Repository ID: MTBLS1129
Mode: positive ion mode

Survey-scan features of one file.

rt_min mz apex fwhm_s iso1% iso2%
0.56 237.027 2.8e4 2 - -
0.56 113.963 2.7e4 131 6 4
0.56 110.009 2.7e4 7 - -
0.56 204.123 1.4e5 2 9 -
0.57 134.116 2.9e4 2 - -
0.57 123.056 1.2e6 2 4 -
0.58 133.031 5.8e4 3 - -
0.58 150.058 2.4e4 3 - -
0.60 159.027 1.2e5 3 5 -
0.60 137.047 2.9e6 3 6 -
0.60 220.999 1.0e5 3 6 2
0.60 119.035 5.4e4 3 - -
0.60 137.318 4.4e4 2 - -
0.68 153.041 4.1e5 3 4 -
0.68 348.069 7.7e4 4 8 2
0.69 236.992 2.7e4 4 - -
0.72 248.149 4.0e4 6 - -
0.76 202.180 1.0e5 5 10 1
0.83 152.056 3.3e4 8 - -
0.83 261.057 3.0e4 7 8 -
0.84 329.027 7.7e4 6 10 2
0.84 113.034 3.3e4 5 - -
0.85 267.059 1.3e5 4 8 1
0.87 136.076 1.5e5 4 - -
0.87 165.054 1.0e5 4 8 -
0.87 182.081 8.9e4 4 8 -
0.87 123.044 5.8e4 4 7 1
0.87 119.048 4.4e4 4 7 -
0.87 147.044 3.9e4 4 8 -
0.97 141.957 2.5e4 78 - -
0.98 176.037 3.9e4 3 7 -
1.01 132.100 3.7e4 3 10 -
1.01 216.053 3.5e4 3 8 -
1.02 214.920 8.4e5 1 4 -
1.02 84.960 8.0e5 1 - -
1.02 298.045 8.9e4 2 - -
1.05 307.083 4.8e4 5 24 -
1.26 290.086 4.3e4 7 9 1
1.27 268.103 5.7e5 5 9 1
1.27 136.062 1.9e5 5 5 -
1.48 284.099 3.5e4 6 12 -
1.48 306.080 2.9e4 7 - -
1.48 152.056 2.5e5 6 4 -
1.48 574.161 3.7e4 6 19 -
1.49 291.070 4.5e5 9 9 1
1.49 353.041 7.4e4 6 11 -
1.49 220.999 5.2e4 6 - -
1.49 137.047 1.6e6 6 4 -
1.49 559.150 8.6e5 6 18 3
1.49 307.045 1.1e5 10 9 -
1.49 559.392 4.1e4 5 2 -
1.52 84.961 7.3e5 1 - -
1.52 214.920 7.2e5 1 - -
1.52 298.046 7.8e4 2 - -
1.52 599.088 3.8e4 1 - -
1.64 110.008 2.3e4 77 - -
1.68 173.078 9.7e4 5 6 1
1.72 214.090 5.7e4 176 - -
1.75 143.997 9.4e4 23 3 -
1.78 188.066 6.7e4 3 6 1
1.87 630.080 2.4e4 2 19 -
1.87 346.034 2.5e4 2 23 -
1.88 152.056 3.5e4 3 - -
1.91 120.082 1.8e6 2 7 -
1.91 166.086 2.9e5 2 8 -
1.91 103.055 2.3e5 2 6 -
1.91 250.038 3.2e4 2 12 -
1.91 95.049 3.1e4 2 5 -
1.91 118.064 2.5e4 2 - -
1.93 320.096 1.6e5 2 9 1
1.94 336.069 2.8e4 2 12 6
1.97 250.093 6.6e4 2 10 -
1.97 488.235 4.5e4 2 17 -
2.02 214.920 7.7e5 1 0 -
2.02 84.961 7.5e5 1 - -
2.02 298.045 6.1e4 1 - -
2.02 215.922 2.6e4 3 - -
2.10 172.073 1.4e6 2 5 -
2.10 128.046 3.0e5 2 - -
2.11 217.104 7.4e5 2 6 1
2.13 230.141 8.2e4 2 12 -
2.14 384.116 7.0e4 2 12 2
2.18 125.987 1.7e5 96 - -
2.22 297.169 4.7e4 2 32 -
2.22 232.154 3.2e4 2 - -
2.23 365.213 1.3e5 2 33 -
2.24 302.195 4.1e4 2 13 -
2.30 261.130 1.1e5 2 9 -
2.30 298.097 3.2e4 2 12 -
2.33 485.359 6.1e4 2 24 4
2.33 243.184 4.2e4 2 26 -
2.34 188.071 8.5e5 2 9 1
2.34 146.060 1.2e5 2 7 -
2.34 118.066 6.2e4 2 6 -
2.34 205.097 3.4e4 2 12 -
2.34 170.060 2.5e4 2 11 -
2.40 437.261 2.7e4 2 42 -
2.42 442.558 2.4e4 2 64 -
2.44 305.156 6.4e4 2 11 -
2.46 143.997 4.9e4 58 - -
2.51 97.992 3.9e4 119 - -
2.52 214.920 8.8e5 1 4 -
2.52 84.961 7.8e5 1 - -
2.53 510.585 1.7e5 2 81 -
2.56 349.184 5.5e4 2 12 3
2.61 710.078 3.5e5 2 - -
2.61 709.937 3.5e5 2 1 -
2.61 710.220 2.5e5 2 - -
2.61 828.091 2.3e5 2 4 -
2.61 709.795 2.3e5 2 5 -
2.61 828.421 1.5e5 2 - -
2.61 827.923 1.5e5 2 151 -
2.61 710.362 1.5e5 2 - -
2.61 621.446 8.8e4 2 - -
2.61 621.318 8.7e4 2 - -
2.61 710.504 7.7e4 2 - -
2.61 709.649 7.3e4 2 44 -
2.61 621.573 6.8e4 2 - -
2.61 621.195 6.2e4 2 67 -
2.61 827.749 5.1e4 2 - -
2.61 993.503 5.0e4 2 11 -
2.61 993.704 4.8e4 2 - -
2.61 660.775 4.5e4 2 - -
2.61 828.750 4.4e4 2 - -
2.61 834.415 3.9e4 2 - -
2.61 660.917 3.8e4 3 - -
2.61 770.735 3.6e4 2 4 -
2.61 993.903 3.5e4 2 - -
2.61 993.304 3.4e4 3 29 -
2.61 660.629 3.2e4 3 - -
2.61 715.356 3.0e4 2 - -
2.61 770.568 3.0e4 2 110 -
2.61 679.067 2.8e4 2 - -
2.61 715.498 2.8e4 2 - -
2.61 834.746 2.7e4 2 - -
2.61 661.059 2.6e4 3 - -
2.61 679.214 2.5e4 3 - -
2.61 771.068 2.4e4 2 - -
2.61 621.071 2.4e4 3 19 -
2.61 834.249 2.9e4 2 139 -
2.61 652.805 2.5e4 2 61 -
2.62 316.212 2.8e5 2 12 1
2.63 574.494 2.4e4 2 - -
2.66 393.208 3.4e4 2 13 -
2.66 388.253 2.4e4 2 14 -
2.67 593.906 2.8e4 2 - -
2.69 543.617 4.5e4 2 84 -
2.71 758.973 6.7e4 2 5 -
2.71 777.886 6.6e4 3 9 -
2.71 759.170 5.6e4 2 - -
2.71 758.775 5.5e4 2 13 -
2.71 777.633 3.8e4 2 149 -
2.71 759.373 3.4e4 2 - -
2.71 948.460 3.1e4 3 11 -
2.71 778.386 3.1e4 2 - -
2.71 948.209 2.4e4 2 102 -
2.75 478.488 3.7e4 2 - -
2.75 478.237 3.6e4 2 58 -
2.75 538.783 4.6e4 2 - -
2.75 538.529 3.8e4 2 84 -
2.75 432.281 2.7e4 2 17 -
2.75 437.235 2.5e4 2 15 -
2.76 599.389 3.4e4 2 28 5
2.78 397.227 5.5e4 2 38 -
2.87 565.603 4.3e4 2 82 -
2.87 594.614 2.6e4 2 84 -
2.88 393.201 1.1e5 2 36 -
2.88 393.452 9.3e4 2 - -
2.88 523.932 5.7e4 2 89 -
2.99 459.478 9.9e4 2 2 -
2.99 459.232 9.8e4 2 52 -
2.99 611.968 4.0e4 2 101 -
3.02 214.920 9.0e5 1 - -
3.02 84.960 7.7e5 1 - -
3.02 186.925 1.7e5 2 - -
3.02 298.045 4.7e4 1 - -
3.02 185.083 3.1e4 2 9 -
3.07 258.215 6.1e4 2 33 -
3.07 515.419 3.2e4 2 30 4
3.11 726.339 2.4e4 3 76 -
3.13 470.761 7.7e4 2 50 -
3.16 239.088 2.9e4 3 9 -
3.17 182.191 1.1e5 2 11 -
3.18 241.105 3.2e4 2 - -
3.22 430.242 2.8e4 2 19 -
3.33 769.149 8.1e4 3 - -
3.33 846.065 5.3e4 4 - -
3.33 650.978 3.4e4 4 - -
3.33 766.778 3.2e4 3 - -
3.33 769.518 3.2e4 3 - -
3.33 830.507 3.0e4 4 - -
3.33 939.851 2.8e4 4 - -
3.33 185.115 2.5e4 2 8 -
3.33 712.082 2.5e4 5 - -
3.33 779.522 2.4e4 4 - -
3.33 705.142 7.5e4 3 - -
3.33 769.339 6.7e4 3 - -
3.33 705.309 6.2e4 3 - -
3.33 845.966 5.4e4 3 - -
3.33 846.166 4.6e4 4 - -
3.33 651.054 3.3e4 3 - -
3.33 705.474 3.0e4 3 - -
3.33 939.739 2.7e4 4 95 -
3.33 779.612 2.5e4 3 - -
3.33 714.729 2.4e4 4 - -
3.34 846.267 3.6e4 4 - -
3.34 651.133 2.7e4 4 - -
3.47 834.994 6.6e4 3 - -
3.47 678.564 2.4e4 3 - -
3.47 775.426 8.4e4 3 - -
3.47 775.573 6.3e4 3 - -
3.47 723.864 5.8e4 2 - -
3.47 835.148 5.5e4 3 - -
3.47 904.493 3.8e4 4 - -
3.47 775.711 3.6e4 3 - -
3.47 724.002 3.6e4 2 - -
3.47 904.659 2.9e4 4 - -
3.48 835.302 3.0e4 3 - -
3.52 214.920 8.7e5 1 - -
3.52 84.961 7.5e5 1 - -
3.55 218.212 1.0e5 2 - -
3.62 233.077 7.2e4 3 10 -
3.63 646.575 6.8e4 3 - -
3.63 646.324 4.3e4 3 127 -
3.63 647.076 2.6e4 3 - -
3.68 737.402 2.5e4 2 - -
3.68 884.679 2.5e4 3 - -
3.76 326.087 4.9e4 2 17 27
3.77 761.743 5.5e4 3 123 -
3.77 761.582 2.3e4 3 50 -
3.78 761.913 7.8e4 3 3 -
3.78 914.097 7.5e4 3 7 -
3.78 914.297 7.0e4 3 - -
3.78 913.890 5.7e4 3 19 -
3.78 914.495 4.7e4 3 - -
3.78 762.251 4.4e4 3 - -
3.98 757.256 2.4e4 3 - -
4.01 214.920 7.9e5 1 - -
4.01 84.961 7.0e5 1 - -
4.01 298.045 3.8e4 2 - -
4.21 471.183 2.7e4 2 17 -
4.27 246.244 1.2e5 2 - -
4.27 929.132 3.0e4 3 - -
4.27 435.167 1.4e5 3 16 48
4.27 187.127 7.6e4 3 9 4
4.39 261.110 8.9e4 3 11 -
4.51 84.961 7.5e5 1 - -
4.51 215.923 3.4e4 2 - -
4.66 158.154 8.2e4 3 8 -
4.86 309.131 2.9e4 3 12 -
4.90 274.276 4.2e5 3 13 1
4.90 299.183 2.6e4 3 13 -
4.93 130.967 2.5e4 119 5 -
4.95 290.268 6.2e4 3 15 -
4.97 616.177 8.3e5 3 32 5
4.97 616.431 3.5e4 3 7 -
4.97 614.181 2.7e4 3 32 -
5.01 84.961 6.6e5 1 - -
5.01 215.923 2.8e4 2 - -
5.07 200.238 5.7e4 3 12 -
5.07 142.976 2.7e4 138 - -
5.09 288.291 4.5e4 3 16 -
5.11 491.229 3.6e4 2 20 48
5.11 215.158 3.1e4 3 11 -
5.12 242.285 1.8e5 3 13 -
5.22 125.987 1.6e5 90 - -
5.33 280.263 3.0e4 3 - -
5.33 387.321 5.8e4 3 19 2
5.44 238.109 3.5e4 3 22 -
5.45 459.245 9.0e5 3 19 2
5.45 475.221 1.7e5 3 18 6
5.45 459.465 4.3e4 3 - -
5.49 413.337 1.1e5 3 20 3
5.51 302.305 3.3e4 3 17 -
5.51 84.961 6.3e5 1 - -
5.51 298.046 2.4e4 2 - -
5.53 318.301 3.1e4 3 18 -
5.61 354.284 8.3e4 3 15 2
5.61 359.239 5.8e4 3 14 3
5.62 468.310 2.1e5 3 17 2
5.62 337.105 1.1e5 3 15 2
5.62 253.633 3.1e4 3 - -
5.62 104.107 3.1e4 4 5 -
5.68 494.322 4.7e4 3 18 3
5.70 228.270 4.0e4 3 14 -
5.73 282.281 2.5e5 2 16 -
5.74 289.143 6.0e4 2 13 2
5.77 452.278 6.3e4 3 17 -
5.80 494.326 7.8e5 3 18 2
5.80 266.641 1.1e5 4 23 -
5.80 516.307 5.9e4 3 19 5
5.80 494.549 3.2e4 2 3 -
5.80 578.276 2.4e4 3 25 -
5.82 372.309 3.1e4 3 20 -
5.83 255.193 3.1e4 3 - -
5.83 502.292 2.9e4 4 23 8
5.84 299.221 1.6e5 2 12 1
5.85 343.245 4.0e4 3 16 2
5.88 302.305 4.0e4 3 17 -
5.91 520.341 2.2e5 3 20 3
5.91 279.650 4.6e4 2 28 -
5.91 542.319 2.3e4 3 23 -
5.92 544.337 3.0e4 3 24 5
5.96 482.325 1.2e5 3 18 3
5.97 526.291 3.9e4 3 25 -
5.98 303.648 3.5e4 3 28 -
5.98 398.325 2.4e4 4 22 -
5.99 568.340 1.5e5 3 26 4
5.99 478.294 2.5e5 3 18 3
5.99 502.294 9.9e4 3 20 10
6.01 84.961 6.4e5 1 - -
6.02 291.646 4.5e4 4 29 -
6.02 520.341 2.8e6 3 27 3
6.02 542.319 7.0e5 3 22 -
6.02 279.650 5.1e5 3 24 -
6.02 544.340 3.5e5 3 21 2
6.02 520.570 1.4e5 3 22 -
6.02 604.293 9.0e4 3 24 5
6.02 539.314 5.5e4 3 54 -
6.02 520.752 5.4e4 3 24 -
6.02 566.319 5.0e4 2 22 -
6.02 271.660 3.9e4 4 41 -
6.02 321.624 3.4e4 3 34 -
6.02 558.294 3.3e4 2 20 7
6.02 520.869 3.2e4 2 46 -
6.02 542.558 3.1e4 2 - -
6.02 483.248 2.5e4 3 20 -
6.02 621.282 2.4e4 3 22 -
6.03 104.107 1.1e5 5 4 -
6.11 448.340 2.5e4 3 26 4
6.13 424.342 7.6e4 3 21 3
6.13 508.341 6.5e4 3 21 3
6.15 454.291 5.0e4 3 17 3
6.15 313.273 3.4e4 3 18 -
6.16 462.298 2.9e4 3 20 -
6.17 496.339 2.1e6 3 18 2
6.17 518.322 4.5e5 3 18 -
6.17 496.567 8.8e4 3 13 -
6.17 184.074 3.4e4 3 - -
6.17 515.312 3.0e4 3 45 -
6.17 309.624 2.9e4 3 27 -
6.17 496.742 2.6e4 2 - -
6.17 267.648 2.5e5 3 22 -
6.17 104.107 7.7e4 5 - -
6.17 580.292 7.1e4 3 23 4
6.24 124.086 2.6e4 70 - -
6.26 292.654 2.3e4 3 30 -
6.26 269.210 1.3e5 2 12 1
6.26 546.353 1.2e5 3 22 -
6.26 752.514 6.1e4 3 35 7
6.27 313.236 5.6e5 2 11 1
6.27 357.260 7.5e4 2 15 -
6.27 291.251 4.2e4 2 17 -
6.28 454.295 1.2e6 3 15 2
6.28 708.487 1.4e5 3 31 6
6.28 246.623 1.0e5 2 18 -
6.28 476.274 9.9e4 3 16 -
6.28 436.282 9.1e4 3 17 2
6.28 492.240 5.9e4 2 16 -
6.28 454.509 5.8e4 2 3 -
6.28 335.278 4.9e4 2 - -
6.28 449.197 4.4e4 2 16 4
6.29 664.462 1.9e5 3 27 5
6.29 713.441 2.5e4 3 34 9
6.29 494.290 1.3e5 2 43 -
6.30 669.418 4.7e4 3 27 5
6.30 987.568 3.4e4 2 45 12
6.31 496.347 5.9e6 3 - -
6.31 497.346 3.8e6 4 21 3
6.31 496.741 4.1e5 3 36 -
6.31 459.249 9.2e4 5 - -
6.31 276.654 7.7e4 5 - -
6.31 518.322 2.0e6 5 18 -
6.31 496.567 9.6e5 3 23 -
6.31 991.670 8.0e5 2 48 12
6.31 599.439 3.6e5 2 22 3
6.31 496.854 3.5e5 3 - -
6.31 762.980 3.1e5 2 81 -
6.31 478.330 2.2e5 3 19 -
6.31 497.854 2.2e5 3 - -
6.31 497.963 2.0e5 3 - -
6.31 507.323 1.2e5 3 62 -
6.31 518.553 7.7e4 5 - -
6.31 498.109 7.5e4 3 - -
6.31 496.969 6.4e4 3 - -
6.31 526.300 5.4e4 3 52 -
6.31 280.170 4.2e4 4 - -
6.31 754.987 4.0e4 3 91 -
6.31 184.073 3.8e4 4 - -
6.31 499.206 3.7e4 3 - -
6.31 524.297 3.7e4 3 34 -
6.31 991.988 3.1e4 2 20 -
6.31 500.680 2.3e4 2 - -
6.32 267.648 1.5e6 4 23 -
6.32 515.312 1.2e6 3 49 -
6.32 580.292 2.5e5 4 18 -
6.32 534.291 1.5e5 4 19 6
6.32 515.545 4.7e4 3 - -
6.32 356.527 4.6e4 3 52 -
6.32 267.943 3.2e4 3 - -
